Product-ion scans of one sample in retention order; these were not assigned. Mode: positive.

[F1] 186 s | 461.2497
```text
> mass=89.063, height=334
> mass=133.086, height=450
> mass=153.055, height=339
> mass=217.107, height=388
> mass=261.131, height=973
> mass=305.158, height=999
> mass=349.192, height=344
> mass=391.197, height=318
> mass=393.208, height=782
> mass=437.241, height=397
```

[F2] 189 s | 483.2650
```text
> mass=153.052, height=406
> mass=217.108, height=647
> mass=241.110, height=456
> mass=261.131, height=999
> mass=285.133, height=458
> mass=305.161, height=632
> mass=349.182, height=995
> mass=393.211, height=568
> mass=434.176, height=493
> mass=464.870, height=641
```

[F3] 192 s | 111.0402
```text
> mass=74.974, height=297
> mass=79.018, height=914
> mass=87.006, height=409
> mass=88.024, height=355
> mass=91.030, height=478
> mass=97.029, height=999
> mass=99.015, height=849
> mass=100.036, height=494
> mass=102.033, height=424
> mass=111.038, height=470
```

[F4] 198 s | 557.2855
```text
> mass=217.107, height=89
> mass=239.149, height=142
> mass=283.176, height=118
> mass=305.157, height=120
> mass=327.201, height=78
> mass=349.176, height=90
> mass=371.230, height=110
> mass=393.216, height=79
> mass=437.233, height=79
> mass=557.284, height=999
```

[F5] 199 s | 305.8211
```text
> mass=89.060, height=110
> mass=160.058, height=121
> mass=176.901, height=109
> mass=204.072, height=146
> mass=215.895, height=110
> mass=233.069, height=140
> mass=251.073, height=180
> mass=262.123, height=215
> mass=277.099, height=304
> mass=305.819, height=999
```

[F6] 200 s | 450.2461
```text
> mass=133.086, height=43
> mass=177.109, height=22
> mass=188.104, height=25
> mass=283.176, height=10
> mass=414.866, height=10
> mass=440.257, height=14
> mass=447.235, height=23
> mass=447.734, height=68
> mass=448.242, height=16
> mass=450.243, height=999
```

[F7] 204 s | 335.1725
```text
> mass=196.084, height=59
> mass=207.055, height=123
> mass=233.069, height=133
> mass=240.114, height=65
> mass=251.074, height=76
> mass=262.125, height=80
> mass=277.093, height=100
> mass=293.143, height=58
> mass=333.063, height=278
> mass=335.169, height=999
```

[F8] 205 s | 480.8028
```text
> mass=89.061, height=465
> mass=133.087, height=999
> mass=166.088, height=133
> mass=177.114, height=319
> mass=221.141, height=195
> mass=232.136, height=161
> mass=254.149, height=150
> mass=283.176, height=234
> mass=428.865, height=139
> mass=464.872, height=157
```

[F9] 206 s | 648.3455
```text
> mass=133.085, height=151
> mass=283.176, height=73
> mass=311.080, height=124
> mass=334.075, height=53
> mass=481.263, height=64
> mass=566.245, height=51
> mass=645.340, height=202
> mass=645.836, height=142
> mass=646.826, height=62
> mass=648.341, height=999
```

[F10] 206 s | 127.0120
```text
> mass=89.970, height=918
> mass=99.004, height=856
> mass=109.983, height=887
> mass=116.938, height=999
> mass=120.980, height=754
> mass=127.014, height=846
```

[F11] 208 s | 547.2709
```text
> mass=207.050, height=106
> mass=233.068, height=209
> mass=251.080, height=185
> mass=414.197, height=140
> mass=502.758, height=112
> mass=513.280, height=267
> mass=516.772, height=112
> mass=524.265, height=999
> mass=524.770, height=443
> mass=525.266, height=171
```

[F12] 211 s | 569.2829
```text
> mass=251.082, height=556
> mass=303.109, height=347
> mass=389.354, height=314
> mass=524.258, height=447
> mass=538.286, height=354
> mass=540.798, height=309
> mass=546.281, height=999
> mass=546.783, height=692
> mass=547.277, height=572
> mass=567.304, height=274
```

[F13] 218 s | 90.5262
```text
> mass=79.017, height=130
> mass=88.023, height=999
> mass=89.014, height=52
```

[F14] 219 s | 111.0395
```text
> mass=79.019, height=529
> mass=87.004, height=232
> mass=88.022, height=999
> mass=91.026, height=234
> mass=97.028, height=549
> mass=100.036, height=459
> mass=101.030, height=469
> mass=108.019, height=420
> mass=109.037, height=311
```

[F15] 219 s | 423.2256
```text
> mass=89.060, height=760
> mass=117.091, height=123
> mass=124.080, height=124
> mass=133.085, height=999
> mass=146.094, height=198
> mass=177.115, height=707
> mass=221.138, height=217
> mass=262.126, height=140
> mass=327.194, height=118
> mass=423.221, height=545
```

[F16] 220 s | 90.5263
```text
> mass=88.023, height=999
> mass=88.236, height=93
> mass=88.523, height=187
```

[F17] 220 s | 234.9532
```text
> mass=154.958, height=170
> mass=189.041, height=205
> mass=194.070, height=249
> mass=216.937, height=275
> mass=218.934, height=144
> mass=226.119, height=247
> mass=229.021, height=231
> mass=234.950, height=999
```

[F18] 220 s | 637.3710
```text
> mass=89.059, height=999
> mass=133.085, height=950
> mass=177.108, height=990
> mass=243.152, height=677
> mass=393.224, height=493
> mass=397.843, height=493
> mass=402.874, height=636
> mass=525.288, height=488
> mass=635.403, height=538
> mass=637.379, height=802
```

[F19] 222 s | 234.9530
```text
> mass=145.064, height=110
> mass=163.030, height=71
> mass=164.922, height=109
> mass=173.090, height=91
> mass=193.945, height=89
> mass=194.096, height=130
> mass=198.938, height=111
> mass=216.942, height=85
> mass=230.936, height=127
> mass=234.954, height=999
```

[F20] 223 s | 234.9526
```text
> mass=87.045, height=111
> mass=107.051, height=70
> mass=198.934, height=242
> mass=201.944, height=69
> mass=207.059, height=66
> mass=216.945, height=296
> mass=217.950, height=106
> mass=218.901, height=109
> mass=219.938, height=75
> mass=234.953, height=999
```

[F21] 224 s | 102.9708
```text
> mass=84.959, height=999
> mass=88.200, height=26
> mass=102.971, height=432
```

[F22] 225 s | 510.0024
```text
> mass=321.939, height=171
> mass=330.886, height=131
> mass=387.473, height=131
> mass=432.806, height=117
> mass=470.444, height=118
> mass=482.848, height=115
> mass=498.497, height=456
> mass=498.997, height=243
> mass=507.501, height=999
> mass=507.588, height=117
```

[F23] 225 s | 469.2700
```text
> mass=89.060, height=600
> mass=133.087, height=999
> mass=146.092, height=114
> mass=177.111, height=628
> mass=221.141, height=204
> mass=283.171, height=125
> mass=409.136, height=122
> mass=446.855, height=156
> mass=450.857, height=158
> mass=467.262, height=129
```

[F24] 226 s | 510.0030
```text
> mass=133.082, height=166
> mass=240.105, height=206
> mass=341.937, height=172
> mass=365.315, height=155
> mass=454.939, height=195
> mass=498.492, height=819
> mass=498.991, height=328
> mass=507.497, height=999
> mass=508.010, height=283
> mass=508.308, height=201
```

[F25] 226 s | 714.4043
```text
> mass=117.093, height=132
> mass=133.086, height=326
> mass=133.112, height=154
> mass=177.115, height=226
> mass=243.159, height=133
> mass=570.185, height=162
> mass=588.000, height=132
> mass=618.613, height=139
> mass=632.324, height=176
> mass=714.406, height=999
```

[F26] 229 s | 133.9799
```text
> mass=97.957, height=98
> mass=106.962, height=390
> mass=114.965, height=343
> mass=124.976, height=314
> mass=125.968, height=51
> mass=133.981, height=999
```

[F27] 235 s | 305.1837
```text
> mass=222.891, height=49
> mass=245.152, height=999
> mass=246.154, height=160
> mass=247.154, height=83
> mass=272.929, height=46
> mass=276.914, height=43
> mass=288.883, height=41
> mass=292.073, height=60
> mass=302.948, height=66
> mass=303.142, height=91
```

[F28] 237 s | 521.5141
```text
> mass=161.060, height=128
> mass=389.946, height=105
> mass=436.102, height=115
> mass=480.475, height=198
> mass=498.499, height=541
> mass=507.498, height=999
> mass=507.996, height=157
> mass=510.538, height=105
> mass=511.036, height=103
> mass=516.499, height=192
```

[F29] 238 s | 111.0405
```text
> mass=79.018, height=946
> mass=87.005, height=409
> mass=88.022, height=999
> mass=88.926, height=68
> mass=100.033, height=348
> mass=106.011, height=476
```

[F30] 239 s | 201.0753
```text
> mass=158.969, height=208
> mass=164.928, height=146
> mass=173.934, height=160
> mass=176.985, height=246
> mass=177.985, height=102
> mass=181.990, height=146
> mass=182.978, height=146
> mass=184.971, height=222
> mass=194.991, height=164
> mass=201.073, height=999
```

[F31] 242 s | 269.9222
```text
> mass=123.968, height=219
> mass=166.928, height=238
> mass=181.068, height=182
> mass=185.903, height=230
> mass=198.932, height=207
> mass=234.952, height=999
> mass=245.934, height=265
> mass=250.938, height=205
> mass=252.967, height=326
> mass=262.924, height=275
```

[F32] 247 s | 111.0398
```text
> mass=74.975, height=85
> mass=88.023, height=999
> mass=91.029, height=209
> mass=96.009, height=94
> mass=97.029, height=714
> mass=99.014, height=145
> mass=99.048, height=65
> mass=109.038, height=165
```

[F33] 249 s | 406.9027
```text
> mass=97.099, height=609
> mass=208.990, height=684
> mass=224.927, height=631
> mass=232.943, height=887
> mass=300.843, height=577
> mass=316.318, height=599
> mass=323.871, height=780
> mass=368.877, height=999
> mass=380.190, height=673
> mass=388.891, height=796
```

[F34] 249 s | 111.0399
```text
> mass=74.978, height=298
> mass=87.005, height=335
> mass=88.026, height=999
> mass=97.031, height=290
> mass=99.013, height=226
```

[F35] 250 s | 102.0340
```text
> mass=79.018, height=728
> mass=84.959, height=999
> mass=84.992, height=230
> mass=88.024, height=105
> mass=91.028, height=271
> mass=97.029, height=566
```

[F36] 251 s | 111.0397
```text
> mass=79.018, height=834
> mass=88.022, height=572
> mass=89.022, height=415
> mass=91.029, height=487
> mass=97.028, height=999
> mass=100.034, height=466
> mass=109.043, height=483
```

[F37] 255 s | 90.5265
```text
> mass=78.934, height=170
> mass=79.017, height=375
> mass=86.047, height=36
> mass=88.024, height=999
```

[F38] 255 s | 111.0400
```text
> mass=79.021, height=555
> mass=87.007, height=777
> mass=88.022, height=999
> mass=90.006, height=816
> mass=91.023, height=457
```

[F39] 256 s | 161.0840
```text
> mass=84.960, height=999
> mass=90.946, height=363
> mass=97.993, height=269
> mass=102.971, height=363
> mass=111.117, height=254
> mass=113.967, height=196
> mass=125.986, height=498
> mass=138.992, height=269
> mass=144.000, height=734
> mass=145.002, height=516
```

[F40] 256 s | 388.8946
```text
> mass=274.892, height=322
> mass=281.905, height=305
> mass=332.865, height=347
> mass=334.858, height=430
> mass=352.869, height=623
> mass=354.879, height=435
> mass=368.873, height=320
> mass=370.888, height=750
> mass=386.880, height=401
> mass=388.892, height=999
```

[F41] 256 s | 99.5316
```text
> mass=79.015, height=767
> mass=82.012, height=51
> mass=88.025, height=999
> mass=92.923, height=110
> mass=96.010, height=375
> mass=97.030, height=805
> mass=98.029, height=624
```

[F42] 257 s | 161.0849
```text
> mass=84.958, height=394
> mass=89.941, height=160
> mass=97.992, height=343
> mass=102.967, height=153
> mass=120.978, height=409
> mass=125.987, height=999
> mass=130.963, height=56
> mass=138.023, height=117
> mass=138.991, height=130
> mass=143.998, height=676
```

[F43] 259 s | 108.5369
```text
> mass=79.019, height=902
> mass=82.026, height=688
> mass=86.011, height=726
> mass=88.025, height=765
> mass=89.960, height=422
> mass=90.948, height=545
> mass=97.027, height=999
```

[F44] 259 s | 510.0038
```text
> mass=229.925, height=145
> mass=238.950, height=194
> mass=451.488, height=146
> mass=474.409, height=149
> mass=481.273, height=156
> mass=489.467, height=159
> mass=498.495, height=575
> mass=507.291, height=205
> mass=507.497, height=999
> mass=508.006, height=208
```

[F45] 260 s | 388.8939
```text
> mass=247.097, height=176
> mass=274.895, height=186
> mass=314.846, height=233
> mass=319.872, height=187
> mass=336.873, height=198
> mass=357.869, height=198
> mass=359.884, height=253
> mass=368.887, height=242
> mass=370.877, height=593
> mass=388.891, height=999
```

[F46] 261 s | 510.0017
```text
> mass=146.022, height=162
> mass=319.942, height=205
> mass=391.289, height=156
> mass=492.833, height=162
> mass=498.486, height=399
> mass=498.999, height=193
> mass=502.821, height=222
> mass=507.495, height=999
> mass=507.799, height=247
> mass=508.000, height=253
```

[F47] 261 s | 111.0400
```text
> mass=79.018, height=42
> mass=88.023, height=999
> mass=97.031, height=265
> mass=100.002, height=244
> mass=100.035, height=270
```

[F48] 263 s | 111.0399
```text
> mass=79.018, height=999
> mass=87.002, height=896
> mass=88.022, height=318
> mass=91.027, height=906
> mass=97.027, height=672
```

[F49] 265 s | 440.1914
```text
> mass=89.060, height=151
> mass=232.996, height=350
> mass=270.805, height=143
> mass=275.009, height=335
> mass=293.016, height=211
> mass=315.001, height=193
> mass=342.891, height=146
> mass=367.016, height=160
> mass=392.023, height=163
> mass=440.191, height=999
```

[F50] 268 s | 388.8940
```text
> mass=285.860, height=250
> mass=286.850, height=261
> mass=314.855, height=261
> mass=316.852, height=279
> mass=334.856, height=368
> mass=352.879, height=349
> mass=368.880, height=337
> mass=370.883, height=569
> mass=387.241, height=269
> mass=388.890, height=999
```

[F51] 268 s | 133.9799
```text
> mass=124.975, height=550
> mass=133.979, height=999
```

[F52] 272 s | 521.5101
```text
> mass=133.088, height=103
> mass=204.772, height=74
> mass=330.970, height=72
> mass=331.891, height=79
> mass=498.491, height=333
> mass=499.002, height=199
> mass=507.500, height=999
> mass=507.995, height=353
> mass=518.999, height=77
> mass=519.333, height=85
```

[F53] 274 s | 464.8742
```text
> mass=89.061, height=324
> mass=254.874, height=281
> mass=368.885, height=243
> mass=394.829, height=248
> mass=412.859, height=225
> mass=428.846, height=772
> mass=431.497, height=234
> mass=446.858, height=999
> mass=462.272, height=315
> mass=464.869, height=364
```

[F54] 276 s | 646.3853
```text
> mass=103.073, height=178
> mass=129.079, height=146
> mass=177.115, height=150
> mass=205.922, height=100
> mass=292.026, height=95
> mass=547.090, height=95
> mass=641.157, height=110
> mass=644.007, height=127
> mass=644.395, height=125
> mass=646.382, height=999
```

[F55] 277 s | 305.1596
```text
> mass=181.894, height=153
> mass=210.217, height=178
> mass=233.048, height=209
> mass=249.903, height=278
> mass=269.919, height=206
> mass=271.923, height=155
> mass=274.902, height=189
> mass=286.179, height=286
> mass=286.926, height=138
> mass=305.157, height=999
```

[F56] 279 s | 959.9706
```text
> mass=187.098, height=57
> mass=195.039, height=60
> mass=629.298, height=74
> mass=648.724, height=64
> mass=653.706, height=62
> mass=703.994, height=64
> mass=742.688, height=69
> mass=794.727, height=62
> mass=883.628, height=59
> mass=959.967, height=999
```

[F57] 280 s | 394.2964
```text
> mass=104.130, height=85
> mass=119.084, height=129
> mass=214.125, height=93
> mass=231.982, height=101
> mass=339.038, height=102
> mass=339.957, height=90
> mass=362.692, height=97
> mass=365.164, height=89
> mass=367.209, height=101
> mass=394.298, height=999
```

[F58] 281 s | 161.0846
```text
> mass=84.960, height=187
> mass=97.994, height=215
> mass=117.957, height=110
> mass=125.992, height=226
> mass=131.972, height=266
> mass=141.075, height=278
> mass=141.954, height=173
> mass=143.995, height=999
> mass=155.903, height=140
> mass=156.037, height=226
```

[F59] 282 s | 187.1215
```text
> mass=134.940, height=207
> mass=138.046, height=190
> mass=147.984, height=148
> mass=152.953, height=371
> mass=168.048, height=164
> mass=170.971, height=165
> mass=184.961, height=185
> mass=187.120, height=999
```

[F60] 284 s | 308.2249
```text
> mass=213.919, height=213
> mass=251.913, height=210
> mass=263.898, height=188
> mass=264.885, height=170
> mass=273.896, height=191
> mass=281.889, height=175
> mass=290.890, height=199
> mass=298.912, height=204
> mass=299.896, height=273
> mass=308.222, height=999
```

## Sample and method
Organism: Homo sapiens
Mass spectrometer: maXis
Preparation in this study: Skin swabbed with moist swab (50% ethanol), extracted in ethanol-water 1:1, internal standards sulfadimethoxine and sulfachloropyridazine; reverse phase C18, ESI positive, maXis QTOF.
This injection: material: facial skin swab; clinical group: healthy; method: C18 reverse phase, ESI positive, maXis; extract: ethanol-water 1:1
Project: Shiseido skin samples
MassIVE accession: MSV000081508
